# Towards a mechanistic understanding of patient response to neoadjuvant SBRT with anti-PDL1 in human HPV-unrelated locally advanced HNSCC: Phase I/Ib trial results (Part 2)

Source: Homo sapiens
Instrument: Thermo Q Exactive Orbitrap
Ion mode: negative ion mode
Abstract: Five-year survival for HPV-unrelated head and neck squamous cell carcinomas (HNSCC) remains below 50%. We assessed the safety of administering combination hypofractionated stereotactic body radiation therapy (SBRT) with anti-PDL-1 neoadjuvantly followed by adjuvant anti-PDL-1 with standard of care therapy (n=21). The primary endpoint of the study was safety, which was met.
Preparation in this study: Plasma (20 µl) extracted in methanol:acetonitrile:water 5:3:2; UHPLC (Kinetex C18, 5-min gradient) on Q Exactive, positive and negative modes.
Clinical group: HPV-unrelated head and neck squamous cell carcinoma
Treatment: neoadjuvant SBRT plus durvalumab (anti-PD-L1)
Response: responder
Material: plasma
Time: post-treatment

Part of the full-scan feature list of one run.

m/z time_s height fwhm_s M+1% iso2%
829.580 117 1.5e4 14 - -
763.589 117 7.4e3 9 - -
829.644 117 6.4e3 5 - -
866.590 117 6.1e3 6 - -
787.597 117 5.4e3 3 - -
480.309 117 1.4e5 6 25 5
279.164 117 8.6e4 2 13 -
255.160 117 5.9e4 4 17 -
290.197 117 2.7e4 2 - -
622.333 117 1.3e4 3 - -
329.233 117 7.9e3 4 - -
287.223 117 7.6e3 4 - -
609.323 117 7.5e3 2 - -
306.201 117 7.3e3 9 - -
129.091 118 1.7e5 4 5 -
530.302 118 1.7e5 4 24 30
309.174 118 1.4e5 2 14 -
141.091 118 1.2e5 2 - -
305.215 118 9.8e4 2 - -
152.034 118 3.7e4 2 - -
223.133 118 2.9e4 2 - -
286.202 118 1.8e4 2 - -
612.261 118 1.7e4 4 - -
537.330 118 9.1e3 3 - -
137.071 118 7.7e3 5 - -
271.228 118 5.4e3 4 - -
215.165 118 6.5e4 2 - -
353.200 118 5.7e4 2 - -
557.320 118 3.9e4 6 19 -
433.236 118 2.3e4 2 - -
183.010 118 9.8e3 4 - -
329.197 118 5.6e3 3 - -
323.190 119 2.8e4 2 - -
152.082 119 6.0e3 5 - -
199.133 119 1.4e5 3 10 -
270.208 119 8.3e4 3 - -
307.195 119 7.2e4 2 - -
213.149 119 5.7e4 6 13 -
367.215 119 2.9e4 2 - -
177.091 119 2.7e4 2 - -
112.987 119 1.8e4 5 - -
285.207 119 1.4e4 4 - -
269.212 119 7.8e3 5 - -
311.186 120 6.7e3 2 - -
217.073 120 3.7e3 3 - -
257.176 120 8.9e4 3 - -
283.191 120 5.3e4 6 15 -
237.149 120 6.0e3 4 - -
123.066 120 4.7e3 6 - -
391.286 121 4.2e4 3 - -
352.205 121 3.5e4 11 - -
556.318 121 3.4e4 3 - -
269.176 121 2.8e4 9 - -
268.192 121 2.1e4 4 - -
425.185 121 1.5e4 10 - -
277.144 121 1.5e4 3 - -
281.176 121 1.4e4 4 - -
343.213 121 1.3e4 2 - -
377.301 121 1.2e4 13 - -
403.288 121 1.0e4 9 - -
443.195 121 9.8e3 8 - -
583.337 121 9.2e3 2 - -
383.175 121 8.5e3 7 - -
175.098 121 7.7e3 6 - -
788.545 121 7.3e3 6 - -
793.537 121 6.3e3 3 - -
819.551 121 5.5e3 2 - -
520.393 121 5.1e3 4 - -
229.180 122 2.0e4 2 - -
193.086 122 1.1e4 2 - -
226.109 122 5.9e3 4 - -
855.659 123 6.7e3 3 - -
820.560 123 5.3e3 3 - -
239.059 123 1.3e5 2 - -
223.028 123 3.9e4 2 - -
129.031 123 9.0e3 5 - -
367.261 123 6.2e3 7 - -
293.176 124 6.9e4 2 - -
128.011 124 3.7e4 3 - -
271.191 124 1.9e4 2 - -
282.207 125 5.0e4 3 - -
172.070 125 1.3e4 5 - -
84.019 125 1.1e4 4 - -
227.165 126 1.0e5 2 - -
224.094 126 1.4e4 5 - -
137.993 126 1.1e4 3 - -
112.003 126 1.3e4 4 - -
114.008 127 6.4e4 2 - -
169.122 127 6.8e4 2 - -
391.317 127 1.7e4 6 - -
164.009 127 1.4e4 5 - -
239.032 127 1.3e4 5 - -
473.217 128 6.6e4 4 - -
114.008 130 1.2e5 3 - -
99.990 130 9.3e4 10 - -
100.003 130 4.1e4 21 - -
120.032 130 1.9e4 2 - -
114.018 130 2.3e4 7 - -
164.045 130 1.0e5 20 - -
203.057 130 5.0e4 18 - -
109.014 130 4.3e4 14 - -
226.036 130 4.2e4 18 - -
175.036 130 4.1e4 17 - -
228.088 130 3.6e4 4 - -
186.005 130 3.5e4 6 - -
168.019 130 3.2e4 13 - -
200.045 130 3.1e4 14 - -
193.035 130 3.0e4 5 - -
295.807 130 2.7e4 3 - -
83.995 130 2.6e4 7 - -
154.027 131 1.6e5 5 - -
121.003 131 1.2e5 16 - -
204.052 131 1.1e5 19 - -
107.995 131 9.8e4 16 - -
187.025 131 9.4e4 17 - -
142.022 131 8.7e4 16 - -
115.014 131 8.6e4 18 - -
126.030 131 8.4e4 18 - -
188.020 131 8.3e4 16 - -
139.025 131 8.3e4 19 - -
187.036 131 7.5e4 20 - -
174.030 131 7.5e4 19 - -
84.008 131 7.2e4 20 - -
75.007 131 6.5e4 12 - -
179.056 131 6.3e4 20 - -
182.010 131 6.2e4 17 - -
209.021 131 6.0e4 17 - -
241.047 131 6.0e4 16 - -
191.056 131 5.7e4 20 - -
176.045 131 5.3e4 16 - -
197.021 131 4.9e4 20 - -
145.998 131 4.3e4 19 - -
185.065 131 4.1e4 22 - -
230.068 131 3.9e4 20 - -
124.998 131 3.9e4 21 - -
133.003 131 3.7e4 17 - -
139.014 131 3.5e4 15 - -
151.061 131 3.5e4 8 - -
151.014 131 3.0e4 8 - -
236.057 131 2.8e4 4 - -
206.031 131 2.7e4 5 - -
116.011 131 2.7e4 6 - -
204.088 131 2.5e4 6 - -
153.041 131 2.4e4 5 - -
218.068 131 4.7e4 13 - -
215.057 131 2.8e4 5 - -
222.041 132 5.0e4 16 - -
85.003 133 6.2e4 15 - -
92.032 133 3.7e4 18 - -
214.048 133 2.9e4 3 - -
223.073 133 1.7e5 19 - -
132.006 133 1.4e5 16 - -
145.027 133 1.2e5 17 - -
202.036 133 1.2e5 17 - -
169.026 133 1.2e5 16 - -
181.026 133 1.1e5 16 - -
192.031 133 9.7e4 16 - -
239.068 133 9.3e4 17 - -
237.053 133 9.1e4 18 - -
224.068 133 8.9e4 17 - -
252.064 133 8.5e4 16 - -
137.034 133 7.5e4 20 - -
240.064 133 7.0e4 17 - -
219.042 133 5.6e4 17 - -
198.053 133 5.1e4 17 - -
232.037 133 5.0e4 16 - -
247.048 133 4.5e4 12 - -
224.032 133 4.3e4 16 - -
194.021 133 4.3e4 15 - -
179.023 133 4.2e4 16 - -
275.080 133 4.0e4 18 - -
260.069 133 3.8e4 17 - -
214.060 133 3.6e4 6 - -
249.064 133 3.6e4 20 - -
226.061 133 3.6e4 17 - -
180.018 133 3.4e4 4 - -
253.084 133 3.4e4 21 - -
209.046 133 3.1e4 21 - -
253.048 133 3.0e4 4 - -
148.025 134 1.8e5 18 - -
183.030 134 1.8e5 17 - -
185.046 134 1.8e5 18 - -
162.041 134 1.8e5 18 - -
199.037 134 1.7e5 17 - -
180.031 134 1.7e5 17 - -
175.061 134 1.7e5 26 - -
79.029 134 1.7e5 20 - -
177.041 134 1.7e5 18 - -
160.038 134 1.6e5 16 - -
160.062 134 1.6e5 24 - -
155.023 134 1.6e5 16 - -
225.052 134 1.6e5 17 - -
171.041 134 1.6e5 17 - -
114.008 134 1.5e5 10 - -
212.057 134 1.5e5 18 - -
169.014 134 1.5e5 17 - -
227.068 134 1.5e5 16 - -
149.009 134 1.5e5 16 - -
79.016 134 1.5e5 17 - -
123.006 134 1.4e5 15 - -
96.008 134 1.4e5 18 - -
129.032 134 1.4e5 17 - -
161.009 134 1.4e5 19 - -
119.047 134 1.4e5 16 - -
106.016 134 1.3e5 14 - -
128.024 134 1.3e5 16 - -
162.030 134 1.3e5 18 - -
222.053 134 1.3e5 17 - -
211.037 134 1.3e5 17 - -
135.019 134 1.3e5 22 - -
189.041 134 1.2e5 18 - -
67.029 134 1.2e5 21 - -
137.046 134 1.2e5 20 - -
183.054 134 1.2e5 19 - -
160.014 134 1.1e5 18 - -
181.051 134 1.1e5 20 - -
202.073 134 1.1e5 22 - -
148.038 134 1.1e5 16 - -
165.020 134 1.1e5 17 - -
158.022 134 1.0e5 16 - -
196.026 134 1.0e5 16 - -
109.998 134 9.9e4 15 - -
96.019 134 9.8e4 16 - -
187.049 134 9.8e4 12 - -
125.034 134 9.7e4 14 - -
185.033 134 9.6e4 16 - -
214.073 134 9.5e4 18 - -
215.068 134 9.0e4 17 - -
210.053 134 8.8e4 17 - -
229.047 134 8.7e4 16 - -
215.032 134 8.7e4 17 - -
172.038 134 8.5e4 17 - -
140.009 134 8.1e4 16 - -
216.052 134 7.7e4 20 - -
105.008 134 7.5e4 14 - -
200.021 134 7.3e4 18 - -
176.020 134 7.2e4 17 - -
105.019 134 7.0e4 15 - -
206.046 134 6.9e4 18 - -
167.020 134 6.9e4 17 - -
173.057 134 6.7e4 17 - -
168.043 134 6.7e4 17 - -
149.022 134 6.6e4 6 - -
137.022 134 6.5e4 16 - -
199.062 134 6.5e4 17 - -
152.045 134 6.4e4 16 - -
106.027 134 6.4e4 17 - -
180.040 134 6.3e4 17 - -
165.004 134 6.3e4 18 - -
164.033 134 6.3e4 15 - -
201.041 134 6.1e4 17 - -
212.045 134 5.8e4 16 - -
226.073 134 5.6e4 17 - -
228.052 134 5.6e4 11 - -
194.034 134 5.4e4 16 - -
212.068 134 5.2e4 17 - -
179.035 134 5.1e4 16 - -
140.045 134 5.1e4 21 - -
109.027 134 5.1e4 9 - -
197.034 134 5.0e4 15 - -
231.063 134 4.9e4 15 - -
264.064 134 4.8e4 16 - -
112.998 134 4.8e4 16 - -
266.079 134 4.7e4 14 - -
189.052 134 4.6e4 17 - -
192.052 134 4.5e4 17 - -
226.048 134 4.5e4 16 - -
166.025 134 4.5e4 18 - -
162.017 134 4.4e4 17 - -
179.020 134 4.3e4 18 - -
152.009 134 4.2e4 10 - -
189.028 134 4.1e4 18 - -
261.064 134 4.1e4 17 - -
113.034 134 4.1e4 16 - -
210.065 134 4.0e4 17 - -
178.049 134 4.0e4 15 - -
227.032 134 3.9e4 16 - -
72.992 134 3.9e4 20 - -
162.053 134 3.8e4 17 - -
100.022 134 3.8e4 8 - -
191.020 134 3.7e4 18 - -
110.023 134 3.6e4 6 - -
136.998 134 3.5e4 18 - -
127.014 134 3.5e4 10 - -
242.079 134 3.3e4 3 - -
206.031 134 3.2e4 1 - -
91.005 134 3.2e4 6 - -
112.014 134 3.1e4 15 - -
151.037 134 3.1e4 6 - -
185.070 134 3.0e4 17 - -
164.057 134 3.0e4 10 - -
277.059 134 2.9e4 4 - -
181.015 134 2.8e4 7 - -
236.032 134 2.8e4 11 - -
278.079 134 2.7e4 12 - -
114.029 134 2.6e4 8 - -
213.041 134 3.6e4 13 - -
185.021 134 5.4e4 17 - -
243.063 135 5.5e4 18 - -
96.031 135 4.4e4 16 - -
235.037 135 3.9e4 17 - -
256.059 135 3.0e4 3 - -
197.154 136 3.8e4 3 - -
115.029 136 7.8e4 22 - -
145.022 136 3.4e4 18 - -
104.011 136 1.2e5 14 - -
129.019 136 1.1e5 18 - -
173.033 136 1.1e5 17 - -
210.041 136 1.1e5 18 - -
197.046 136 9.9e4 16 - -
201.052 136 9.8e4 20 - -
208.062 136 9.7e4 21 - -
77.013 136 8.9e4 16 - -
117.027 136 8.8e4 20 - -
156.043 136 7.9e4 16 - -
158.059 136 7.7e4 17 - -
235.073 136 7.1e4 24 - -
172.050 136 6.6e4 20 - -
148.001 136 6.0e4 15 - -
241.084 136 5.9e4 17 - -
159.054 136 5.7e4 18 - -
150.017 136 5.5e4 16 - -
251.068 136 5.4e4 17 - -
183.050 136 5.3e4 17 - -
132.043 136 5.1e4 17 - -
122.011 136 5.0e4 16 - -
127.016 136 4.8e4 9 - -
153.019 136 4.8e4 18 - -
228.063 136 4.7e4 16 - -
262.084 136 4.6e4 16 - -
217.047 136 4.3e4 18 - -
195.067 136 4.2e4 18 - -
198.061 136 4.0e4 15 - -
175.049 136 4.0e4 16 - -
92.013 136 3.9e4 8 - -
174.049 136 3.9e4 3 - -
193.051 136 3.8e4 9 - -
253.809 136 3.5e4 12 - -
143.024 136 3.5e4 19 - -
268.059 136 3.5e4 15 - -
195.054 136 3.5e4 17 - -
277.095 136 3.3e4 4 - -
240.052 136 3.1e4 4 - -
214.048 136 3.1e4 16 - -
176.033 136 3.1e4 5 - -
265.059 136 3.1e4 7 - -
239.032 136 3.0e4 4 - -
248.069 137 6.8e4 16 - -
250.048 137 5.3e4 16 - -
198.029 137 4.3e4 16 - -
195.030 137 4.3e4 17 - -
208.050 137 3.9e4 16 - -
238.048 137 8.3e4 17 - -
214.036 137 8.3e4 15 - -
208.037 137 8.2e4 16 - -
234.053 137 7.8e4 16 - -
250.084 137 6.7e4 20 - -
156.038 137 5.3e4 18 - -
199.049 137 5.2e4 17 - -
233.058 137 5.2e4 16 - -
184.050 137 5.0e4 20 - -
220.062 137 4.3e4 16 - -
147.006 137 4.2e4 18 - -
263.080 137 3.9e4 15 - -
182.034 137 3.7e4 17 - -
134.018 137 3.5e4 18 - -
205.026 137 3.4e4 10 - -
291.075 137 3.0e4 11 - -
231.042 137 2.9e4 4 - -
262.048 137 2.8e4 8 - -
207.042 137 1.7e5 17 - -
221.057 137 1.4e5 18 - -
236.068 137 1.2e5 16 - -
193.026 137 1.1e5 16 - -
171.054 137 7.7e4 15 - -
196.050 137 6.9e4 16 - -
156.007 137 6.0e4 17 - -
140.012 137 5.5e4 16 - -
208.026 137 5.3e4 19 - -
229.084 137 5.0e4 22 - -
254.079 137 4.6e4 18 - -
181.039 137 4.6e4 16 - -
185.010 137 3.8e4 17 - -
211.049 137 3.8e4 17 - -
203.068 137 3.6e4 10 - -
126.008 137 3.5e4 9 - -
193.039 137 3.1e4 9 - -
178.036 137 2.8e4 19 - -
181.035 137 2.5e4 3 - -
180.018 137 2.4e4 5 - -
273.064 137 2.3e4 3 - -
194.046 138 1.5e5 20 - -
199.073 138 1.3e5 22 - -
223.037 138 1.0e5 16 - -
224.057 138 7.2e4 15 - -
185.154 138 6.9e4 2 - -
154.040 138 6.0e4 20 - -
199.025 138 5.2e4 19 - -
220.037 138 5.2e4 16 - -
246.053 138 4.9e4 16 - -
